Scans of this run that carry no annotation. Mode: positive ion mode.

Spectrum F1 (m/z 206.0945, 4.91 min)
ions = {118.0657: 551, 119.0688: 1404, 133.0844: 567, 145.0842: 1074, 146.0599: 1515, 147.0635: 5283, 160.0953: 739, 171.0635: 439, 188.0709: 389, 189.0740: 10000}

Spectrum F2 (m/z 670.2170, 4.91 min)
ions = {118.0654: 475, 132.0811: 306, 144.0808: 826, 146.0599: 4878, 159.0916: 526, 170.0602: 307, 188.0704: 10000, 205.0969: 8354, 409.1860: 1787, 466.1288: 697}

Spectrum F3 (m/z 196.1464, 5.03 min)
ions = {57.0707: 120, 67.0549: 464, 68.0581: 267, 84.0813: 10000, 85.0846: 7720, 112.0759: 121, 113.0795: 125, 167.1539: 341, 168.1577: 3458}

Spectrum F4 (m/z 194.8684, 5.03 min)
ions = {67.0549: 398, 84.0814: 10000, 112.0761: 132, 167.1542: 2472}

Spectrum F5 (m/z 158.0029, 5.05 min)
ions = {55.9352: 254, 78.9976: 1123, 83.0497: 340, 97.0080: 4019, 106.9922: 2443, 112.0761: 305, 112.1123: 578, 125.0026: 10000, 130.0080: 243, 148.0184: 635}

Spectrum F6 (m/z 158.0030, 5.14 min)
ions = {55.9352: 219, 78.9976: 1171, 97.0080: 4333, 106.9922: 2405, 112.0760: 210, 112.1122: 333, 120.0238: 214, 125.0026: 10000, 130.0078: 234, 148.0184: 659}

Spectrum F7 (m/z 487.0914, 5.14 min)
ions = {123.0679: 403, 185.0519: 1026, 292.0879: 521, 302.0730: 723, 304.0886: 6978, 306.1047: 424, 316.0887: 1405, 320.0834: 2571, 366.0712: 1439, 487.0906: 10000}

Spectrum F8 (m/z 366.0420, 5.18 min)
ions = {129.0214: 8062, 130.0054: 1523, 139.0054: 1199, 157.0162: 937, 217.0273: 9487, 238.0271: 500, 245.0221: 10000, 247.0381: 500, 263.0326: 7729, 348.0310: 1309}

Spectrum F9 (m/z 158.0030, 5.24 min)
ions = {78.9976: 1048, 97.0080: 4055, 106.9923: 2383, 112.0762: 203, 112.1123: 346, 120.0237: 311, 125.0026: 10000, 130.0079: 331, 130.0653: 184, 148.0184: 814}

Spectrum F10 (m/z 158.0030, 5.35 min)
ions = {55.9352: 225, 78.9976: 1057, 88.0399: 217, 97.0080: 4067, 106.9923: 2332, 112.1123: 347, 120.0237: 310, 125.0026: 10000, 130.0078: 286, 148.0184: 850}

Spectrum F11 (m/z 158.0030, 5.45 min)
ions = {78.9976: 1093, 97.0080: 4329, 106.9922: 2434, 112.0758: 310, 112.1122: 499, 120.0238: 317, 125.0026: 10000, 130.0080: 378, 130.0651: 268, 148.0183: 884}

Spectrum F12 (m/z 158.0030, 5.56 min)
ions = {55.9352: 200, 78.9976: 1009, 97.0081: 4014, 106.9923: 2473, 112.0761: 186, 112.1124: 361, 120.0238: 362, 125.0027: 10000, 130.0079: 331, 148.0184: 1008}

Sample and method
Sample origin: Homo sapiens
Study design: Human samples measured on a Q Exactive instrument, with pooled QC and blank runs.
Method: Q Exactive
Title: data grenoble-08-06-2020-blabla
